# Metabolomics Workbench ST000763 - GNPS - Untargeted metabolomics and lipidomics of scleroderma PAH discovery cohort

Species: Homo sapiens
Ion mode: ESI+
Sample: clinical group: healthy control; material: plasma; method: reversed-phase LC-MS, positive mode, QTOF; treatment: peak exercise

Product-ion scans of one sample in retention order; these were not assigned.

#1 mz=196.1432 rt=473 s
#mass	I(rel)
69.9622	0.068
71.9485	0.038
112.0542	0.078
113.9512	1.000
154.9784	0.797

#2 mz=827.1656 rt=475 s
#mass	I(rel)
124.9991	0.050
184.0727	1.000
600.5748	0.036
612.5931	0.044
612.6116	0.031
618.6140	0.107
619.6250	0.053
629.5894	0.036
630.6063	0.027
630.6282	0.047
631.6236	0.036
643.6008	0.075
766.5935	0.047
767.6021	0.131
780.5432	0.040
797.6221	0.238
803.7249	0.030
808.6401	0.025
809.6784	0.052
823.6631	0.098
824.6727	0.031
825.0508	0.034

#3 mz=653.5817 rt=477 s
#mass	I(rel)
59.0639	0.351
265.2714	0.020
282.2852	0.030
338.2683	0.033
356.3217	0.034
576.5828	0.029
618.5446	0.150
635.5951	0.061
635.6218	0.136
653.5829	1.000

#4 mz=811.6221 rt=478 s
#mass	I(rel)
184.0734	0.412
185.0747	0.030
262.2538	0.107
263.2559	0.064
600.5994	0.035
613.6114	0.104
628.5070	0.023
628.5956	0.059
630.6163	0.034
631.6193	0.321
751.5961	0.023
752.5285	0.025
752.5776	0.125
793.6707	1.000
801.6768	0.027
807.6783	0.024
808.9865	0.038

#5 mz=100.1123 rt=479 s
#mass	I(rel)
53.0419	0.032
55.0581	1.000
83.0879	0.791
100.1145	0.709

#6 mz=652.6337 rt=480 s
#mass	I(rel)
59.0639	0.169
263.2375	0.134
265.2805	0.047
339.2868	0.143
355.2824	0.456
355.3183	0.129
379.2835	0.391
407.3008	0.029
407.3166	0.109
435.3680	0.135
493.4196	0.048
519.4323	0.033
535.5311	0.050
547.4688	0.236
553.3819	0.034
575.4892	0.052
575.5086	0.112
603.5389	0.133
617.5526	0.170
634.5533	0.054
634.6029	0.281
652.6348	1.000

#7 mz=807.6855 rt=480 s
#mass	I(rel)
184.0747	0.024
387.2923	0.008
388.2888	0.014
420.3275	0.011
449.3567	0.006
594.6270	0.006
624.5070	0.014
624.5532	0.007
624.5860	0.008
624.6276	0.056
627.6290	0.008
666.5927	0.008
747.5038	0.005
748.5058	0.025
748.5560	0.019
748.6120	0.159
805.1030	0.010
807.6884	1.000

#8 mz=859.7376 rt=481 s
#mass	I(rel)
184.0734	0.227
640.6062	0.021
760.5843	0.054
764.5822	0.028
801.6766	1.000
823.6619	0.056
829.6475	0.028
859.7253	0.355

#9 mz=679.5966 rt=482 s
#mass	I(rel)
59.0637	0.264
381.2976	0.006
382.3047	0.007
562.5604	0.008
562.5893	0.009
579.5841	0.016
580.5748	0.011
580.5960	0.016
602.5154	0.008
603.5869	0.009
620.6011	0.007
662.5406	0.009
677.4553	0.015
679.5965	1.000

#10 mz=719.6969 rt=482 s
#mass	I(rel)
262.2532	0.242
280.2660	0.036
321.2119	0.052
572.5780	0.025
584.5762	0.079
602.5873	1.000
620.5972	0.326
659.4888	0.065
719.7019	0.235

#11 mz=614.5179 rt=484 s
#mass	I(rel)
55.0581	0.012
83.0868	0.026
100.1129	0.234
264.2692	0.009
281.0191	0.030
295.0275	0.015
313.2588	0.010
314.2682	0.024
315.2807	0.022
327.2474	0.048
340.2921	0.018
341.3016	0.018
355.2943	0.010
369.2964	0.021
453.3936	0.032
523.4736	0.016
549.3351	0.029
563.3267	0.013
579.3596	0.023
579.5200	0.113
597.3884	0.013
614.5155	1.000

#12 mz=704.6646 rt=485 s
#mass	I(rel)
59.0635	0.109
184.0733	0.033
185.0802	0.005
262.2541	0.007
628.5996	0.038
646.6113	0.007
704.6633	1.000

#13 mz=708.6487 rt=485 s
#mass	I(rel)
83.0887	0.009
88.0771	0.066
88.1135	0.094
100.1129	0.137
263.2565	0.012
495.2598	0.011
551.3356	0.021
591.5769	0.014
591.5972	0.021
593.4998	0.017
593.5212	0.012
593.5526	0.014
603.5952	0.060
607.3923	0.039
609.6049	0.032
621.5676	0.014
621.5988	0.010
621.6141	0.014
663.4467	0.093
667.2197	0.012
691.4418	0.011
708.6403	1.000

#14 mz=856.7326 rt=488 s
#mass	I(rel)
184.0734	0.126
264.2709	0.035
618.6241	0.076
673.6367	0.044
694.6752	0.045
761.4933	0.189
773.5549	0.111
780.6649	0.161
791.5508	0.202
791.5978	0.032
796.5518	0.352
796.6570	0.058
797.5132	0.045
797.5815	0.080
798.6686	0.032
800.5618	0.032
821.5954	0.136
837.6763	0.039
838.6684	0.084
838.7076	0.148
849.6531	0.026
856.7282	1.000

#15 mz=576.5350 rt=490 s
#mass	I(rel)
59.0626	0.023
100.1122	0.006
100.1207	0.024
133.0881	0.021
177.1117	0.024
277.2217	0.067
321.2450	0.054
477.2828	0.053
559.3889	0.226
576.5364	1.000

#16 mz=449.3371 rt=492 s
#mass	I(rel)
59.0645	0.593
146.9664	0.015
206.0428	0.053
264.2688	0.060
350.3470	0.023
410.3328	0.242
419.3448	0.088
449.3417	1.000

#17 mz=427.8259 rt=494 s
#mass	I(rel)
86.0990	0.013
91.0539	0.020
112.0176	0.022
162.9462	0.106
163.9482	0.035
184.0784	0.028
222.0222	0.010
244.1447	0.096
264.2664	0.108
418.3224	0.140
418.8202	0.385
427.8306	1.000

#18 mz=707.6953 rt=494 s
#mass	I(rel)
236.2374	0.216
254.2470	0.043
560.5675	0.026
572.5663	0.105
590.5870	1.000
608.5936	0.296
630.5463	0.044
707.6989	0.325

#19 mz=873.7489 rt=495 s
#mass	I(rel)
184.0733	0.164
815.6976	1.000
873.7474	0.177

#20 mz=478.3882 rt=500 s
#mass	I(rel)
88.0762	0.188
88.1133	1.000
427.8274	0.044
478.3867	0.558

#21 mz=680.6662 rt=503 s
#mass	I(rel)
59.0634	0.134
100.1129	0.017
264.2674	0.014
381.3021	0.023
383.3126	0.016
409.3295	0.021
435.3513	0.007
463.3750	0.016
491.4128	0.009
495.2652	0.020
519.4436	0.016
547.4670	0.014
551.3245	0.029
575.4953	0.007
581.6032	0.010
604.6000	0.036
607.3848	0.038
622.6025	0.008
662.6452	0.021
663.4496	0.132
678.4894	0.008
680.6624	1.000

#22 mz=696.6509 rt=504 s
#mass	I(rel)
74.0976	0.054
100.1122	0.147
264.2688	0.022
579.5332	0.091
580.5347	0.021
581.5388	1.000
605.6016	0.109
623.6118	0.036
633.6244	0.051
696.6455	0.582

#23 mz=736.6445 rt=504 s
#mass	I(rel)
88.1134	0.302
89.1167	0.038
100.1133	0.059
178.9996	0.043
264.2670	0.192
265.2716	0.099
282.2784	0.028
336.1830	0.035
431.2816	0.084
613.6106	0.085
630.6152	0.133
631.6182	1.000
648.6198	0.038
649.6280	0.378
670.6111	0.028
676.4759	0.068
676.5131	0.022
683.5590	0.039
692.5862	0.049
692.6033	0.024
701.5715	0.209
719.5981	0.027

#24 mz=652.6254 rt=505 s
#mass	I(rel)
133.0818	0.051
250.2514	0.122
250.2703	0.046
252.2702	0.101
264.2666	0.492
265.2683	0.048
265.2884	0.048
266.2744	0.128
268.2633	0.032
282.2776	0.115
339.3106	0.117
353.3007	0.055
353.3187	0.037
604.5955	0.120
604.6308	0.108
616.6022	0.608
616.6273	0.121
617.5254	0.134
617.5482	0.170
617.5743	0.097
634.6080	1.000
634.6300	0.715

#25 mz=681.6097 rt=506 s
#mass	I(rel)
59.0637	1.000
60.0652	0.081
264.2674	0.077
382.3029	0.150
383.3145	0.211
384.3158	0.175
407.3109	0.106
408.3123	0.148
409.3305	0.099
410.3378	0.134
496.2707	0.140
548.4682	0.092
551.3271	0.120
552.3270	0.177
576.5082	0.355
582.6048	0.171
604.6014	0.290
605.6132	0.227
608.3906	0.228
621.3192	0.078
663.6489	0.142
664.4526	0.946

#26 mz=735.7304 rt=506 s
#mass	I(rel)
88.1131	0.234
264.2694	0.099
282.2791	0.021
612.6094	0.045
630.6190	0.616
636.6241	0.069
648.6249	0.232
735.7308	1.000

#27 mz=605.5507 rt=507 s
#mass	I(rel)
223.0511	0.023
224.2338	0.013
225.2375	0.010
236.2371	0.222
237.2398	0.167
250.2496	0.017
251.2579	0.026
252.2661	0.014
253.2733	0.009
254.2477	0.036
255.2515	0.025
264.2669	0.061
265.2698	0.046
279.1180	0.031
282.2830	0.010
335.1789	0.027
545.4471	0.010
549.2611	0.016
575.5967	0.038
587.5982	0.069
603.6526	0.011
605.5477	1.000

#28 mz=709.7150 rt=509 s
#mass	I(rel)
59.0638	0.047
88.1133	0.215
236.2375	0.084
574.5957	0.013
586.5932	0.046
594.5007	0.024
604.6025	0.499
608.3809	0.017
608.4101	0.015
610.6066	0.023
622.6119	0.165
664.4515	0.033
664.4698	0.011
692.4951	0.015
709.7123	1.000

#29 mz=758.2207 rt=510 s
#mass	I(rel)
147.0634	0.012
184.0752	0.012
207.0298	0.018
221.0854	0.036
266.9911	0.008
281.0494	0.165
295.1089	0.007
326.9598	0.008
326.9732	0.013
341.0165	0.076
355.0709	0.057
415.0359	0.040
429.0894	0.088
474.9912	0.005
503.1078	0.112
519.1368	0.009
758.2164	1.000

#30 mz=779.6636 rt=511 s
#mass	I(rel)
132.1366	0.098
194.0162	0.019
221.0488	0.099
222.0452	0.060
461.2975	0.023
462.2829	0.032
462.3004	0.032
473.3282	0.057
474.3275	0.146
580.5309	0.026
662.6348	0.020
714.5657	0.042
714.5942	0.021
720.5332	0.039
726.5978	0.051
726.6215	0.035
732.5850	0.049
743.4554	0.066
744.6209	0.792
762.6219	0.039
762.6498	0.049
779.6542	1.000

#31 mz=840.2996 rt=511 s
#mass	I(rel)
100.1118	0.144
184.0779	0.007
656.6176	0.012
780.6277	0.027
782.5178	0.027
828.5462	0.014
840.2996	1.000

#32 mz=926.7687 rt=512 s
#mass	I(rel)
100.1131	0.015
201.0272	0.007
219.1754	0.018
243.0770	0.028
257.0994	0.011
299.1439	0.008
351.1354	0.061
407.1981	0.058
463.2665	0.007
589.3989	0.029
645.4577	0.024
647.6588	0.009
671.6151	0.009
721.6406	0.018
743.6273	0.032
809.7109	0.044
827.6660	0.076
851.7025	0.008
866.5404	0.010
866.5704	0.030
867.6207	0.174
926.7621	1.000

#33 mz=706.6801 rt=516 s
#mass	I(rel)
59.0629	0.102
184.0724	0.161
367.3374	0.092
385.3479	0.599
409.3350	0.160
411.3506	0.196
433.3039	0.067
433.3346	0.299
435.3518	0.128
461.3794	0.074
547.4714	0.486
573.4910	0.160
575.5047	0.090
579.5330	0.135
601.5063	0.105
601.5316	0.105
629.5275	0.067
633.6279	0.054
648.6339	0.054
671.5732	0.104
689.5723	0.358
706.6861	1.000

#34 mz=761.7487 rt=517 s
#mass	I(rel)
184.0724	0.323
185.0769	0.058
264.2673	0.126
278.2836	0.032
310.3076	0.023
626.6240	0.114
644.6344	1.000
662.6428	0.263
744.5378	0.041
759.1581	0.021
761.7455	0.233

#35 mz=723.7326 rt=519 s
#mass	I(rel)
88.1135	0.275
250.2523	0.020
264.2682	0.112
282.2785	0.017
370.3561	0.012
588.6098	0.012
600.6060	0.048
606.6129	0.028
618.6172	0.596
624.6266	0.119
636.6279	0.213
723.7304	1.000

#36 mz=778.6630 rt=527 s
#mass	I(rel)
88.0774	0.012
88.1131	0.043
193.0152	0.013
221.0474	0.099
237.0401	0.016
461.2920	0.046
473.3291	0.154
489.3147	0.014
491.3394	0.012
519.4373	0.027
547.4709	0.046
575.5022	0.016
579.5308	0.016
713.5709	0.026
725.6094	0.058
731.5732	0.025
743.6190	0.541
760.6355	0.017
761.6235	0.070
778.6554	1.000

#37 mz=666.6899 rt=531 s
#mass	I(rel)
59.0636	0.181
100.1171	0.008
229.2021	0.013
264.2664	0.010
264.2781	0.042
268.3025	0.009
281.2501	0.014
311.2770	0.015
311.2982	0.025
367.3161	0.021
369.3530	0.192
551.4704	0.026
631.5352	0.142
631.5491	0.040
631.5665	0.104
648.5449	0.035
648.6012	0.007
648.6172	0.024
648.6362	0.153
649.6431	0.036
666.6860	1.000

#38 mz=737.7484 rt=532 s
#mass	I(rel)
88.1134	0.328
252.2694	0.017
264.2683	0.172
282.2786	0.025
614.6221	0.059
632.6326	0.793
638.6429	0.026
650.6422	0.303
702.5743	0.018
737.7446	1.000

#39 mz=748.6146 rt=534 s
#mass	I(rel)
124.9751	0.006
184.0736	0.032
310.3044	0.009
341.0989	0.006
358.2088	0.008
432.3496	0.167
492.3544	0.010
521.4636	0.009
607.5609	0.025
629.5426	0.008
631.6355	0.005
640.5632	0.012
648.4595	0.016
649.4563	0.099
670.5809	0.005
730.5939	0.014
730.6245	0.005
731.5791	0.032
748.6069	1.000

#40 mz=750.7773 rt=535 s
#mass	I(rel)
88.1134	0.028
264.2686	0.131
265.2722	0.080
615.6270	0.084
632.6328	0.157
633.6357	1.000
650.6483	0.059
651.6445	0.359
709.3775	0.182

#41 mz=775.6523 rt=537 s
#mass	I(rel)
59.0624	0.050
184.0725	0.052
262.2530	0.040
290.2832	0.010
370.1244	0.014
370.3506	0.010
371.1374	0.012
445.2031	0.098
628.6453	0.014
640.6331	0.012
658.6480	0.325
676.6606	0.106
715.4550	0.487
775.6426	1.000

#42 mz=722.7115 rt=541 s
#mass	I(rel)
59.0625	0.109
369.3533	0.036
423.3513	0.035
425.3606	0.040
437.3618	0.019
449.3608	0.033
451.3772	0.023
477.3916	0.027
505.4169	0.015
507.4356	0.019
521.4575	0.024
533.4611	0.014
561.4884	0.024
575.5030	0.027
589.5131	0.016
607.5645	0.038
622.6522	0.013
623.6502	0.066
635.6480	0.014
687.6085	0.019
704.6947	0.036
722.7120	1.000

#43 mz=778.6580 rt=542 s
#mass	I(rel)
193.0178	0.015
221.0473	0.123
237.0426	0.026
461.2954	0.046
473.3286	0.201
547.4745	0.021
549.4874	0.024
575.5020	0.017
577.5197	0.047
713.5709	0.035
725.6066	0.066
743.6188	0.755
760.6394	0.024
761.6309	0.064
778.6572	1.000

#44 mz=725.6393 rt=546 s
#mass	I(rel)
59.0632	0.104
88.1109	0.011
335.1243	0.038
413.2542	0.008
413.2772	0.008
499.4391	0.013
542.4916	0.013
638.5432	0.019
665.4678	0.024
666.4824	0.014
666.5242	0.019
672.5537	0.010
707.6596	0.020
708.4896	0.020
725.6342	1.000

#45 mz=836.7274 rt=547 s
#mass	I(rel)
184.0722	0.023
517.4238	0.040
521.4543	0.028
523.4701	0.074
537.4498	0.210
541.4211	0.009
549.4874	0.181
563.4665	0.260
565.4839	0.121
577.5121	0.025
591.4969	0.173
597.4891	0.008
619.5248	0.020
621.4854	0.016
653.6165	0.009
715.4579	0.009
716.4686	0.024
776.5967	0.007
777.5961	0.036
819.6414	0.015
819.7095	0.053
836.7267	1.000

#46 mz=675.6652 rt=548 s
#mass	I(rel)
360.3525	0.346
640.6281	1.000
658.6406	0.026
675.6660	0.136

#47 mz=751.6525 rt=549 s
#mass	I(rel)
59.0633	0.126
88.1127	0.071
89.1164	0.009
455.4044	0.006
552.5260	0.009
634.6349	0.007
652.6588	0.033
664.6669	0.017
682.6328	0.025
692.5006	0.006
710.3939	0.026
716.6047	0.008
734.5969	0.006
749.1493	0.008
749.2401	0.006
751.6546	1.000

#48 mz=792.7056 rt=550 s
#mass	I(rel)
83.0877	0.008
100.1131	0.139
337.2446	0.005
607.5652	0.006
651.5436	0.005
696.5886	0.022
732.5591	0.031
756.6115	0.019
790.1704	0.006
792.7064	1.000

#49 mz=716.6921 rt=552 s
#mass	I(rel)
59.0633	0.229
575.4965	0.011
716.6898	1.000

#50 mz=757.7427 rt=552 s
#mass	I(rel)
55.0577	0.019
83.0874	0.052
100.1133	0.667
337.2417	0.024
338.2441	0.018
697.5886	0.067
757.7411	1.000

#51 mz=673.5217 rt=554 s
#mass	I(rel)
358.3362	0.312
369.3458	0.041
560.0604	0.050
574.3893	0.211
574.4166	0.034
638.6088	1.000
656.4535	0.036

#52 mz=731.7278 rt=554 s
#mass	I(rel)
74.0983	0.184
102.1303	0.025
184.0733	0.163
264.2651	0.022
265.2711	0.027
614.6260	0.062
695.6650	0.035
713.6429	0.027
713.6862	0.018
731.7249	1.000

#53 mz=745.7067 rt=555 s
#mass	I(rel)
88.0774	0.143
88.1140	0.128
184.0742	0.011
517.4139	0.009
604.5447	0.011
663.5866	0.010
745.7101	1.000

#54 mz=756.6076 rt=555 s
#mass	I(rel)
100.1133	0.035
184.0721	0.041
337.2425	0.148
360.3456	0.011
366.1406	0.007
397.2923	0.033
525.4583	0.010
641.5856	0.006
696.5842	0.294
756.6023	1.000

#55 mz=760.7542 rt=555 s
#mass	I(rel)
100.1127	0.030
184.0733	0.484
461.3616	0.093
487.3783	0.174
521.4524	0.029
575.5033	0.027
577.5169	1.000
743.6063	0.036
760.7570	0.076

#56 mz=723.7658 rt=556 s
#mass	I(rel)
59.0631	0.058
88.1131	0.330
268.2986	0.063
286.3100	0.014
340.2892	0.014
368.3895	0.024
424.3801	0.017
580.5345	0.019
608.5722	0.074
618.6564	0.098
636.6655	0.670
660.6650	0.067
663.4548	0.018
663.5762	0.039
678.6722	0.025
688.6326	0.108
723.7687	1.000

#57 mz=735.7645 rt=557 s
#mass	I(rel)
184.0719	0.022
268.2998	0.086
286.3117	0.024
368.3858	0.030
618.6536	0.160
636.6628	1.000
735.7650	0.217

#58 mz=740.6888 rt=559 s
#mass	I(rel)
88.0770	0.006
88.1163	0.006
100.1135	0.135
102.1317	0.010
551.4796	0.015
580.5209	0.010
599.4971	0.084
705.5692	0.057
740.6891	1.000

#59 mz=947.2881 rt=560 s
#mass	I(rel)
59.0654	0.026
100.1130	0.038
100.1218	0.007
947.2899	1.000

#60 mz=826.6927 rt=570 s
#mass	I(rel)
184.0703	0.009
203.1790	0.009
269.2249	0.008
287.2330	0.011
339.2898	0.018
481.4275	0.009
505.4228	0.167
507.4410	0.011
527.3999	0.027
529.4244	0.008
530.5352	0.007
546.5231	0.011
553.4234	0.012
559.4707	0.008
573.4919	0.006
597.4828	0.021
625.5162	0.129
744.6155	0.036
791.5535	0.008
808.7439	0.016
809.6618	0.039
826.6853	1.000

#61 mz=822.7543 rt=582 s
#mass	I(rel)
83.0869	0.014
100.1130	0.206
544.4385	0.007
566.4284	0.006
820.0495	0.007
820.1166	0.006
822.7474	1.000

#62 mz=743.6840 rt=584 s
#mass	I(rel)
440.3879	0.015
441.3835	0.020
442.3724	0.014
442.3916	0.011
467.4159	0.024
468.4140	0.149
469.4171	0.268
470.4176	0.229
473.3433	0.012
496.4445	0.049
497.4466	0.097
498.4483	0.091
524.4722	0.033
525.4758	0.077
526.4813	0.129
551.5019	0.023
552.4983	0.044
553.5079	0.070
554.5154	0.130
581.5402	0.015
708.5036	0.015
743.6840	1.000

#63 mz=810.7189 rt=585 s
#mass	I(rel)
59.0632	0.053
88.0778	0.277
88.1143	0.757
184.0730	1.000
507.4521	0.048
523.4674	0.258
537.4521	0.064
551.5013	0.551
579.5331	0.230
751.5062	0.109
751.5450	0.059
793.6998	0.108
808.0007	0.050
808.0460	0.109
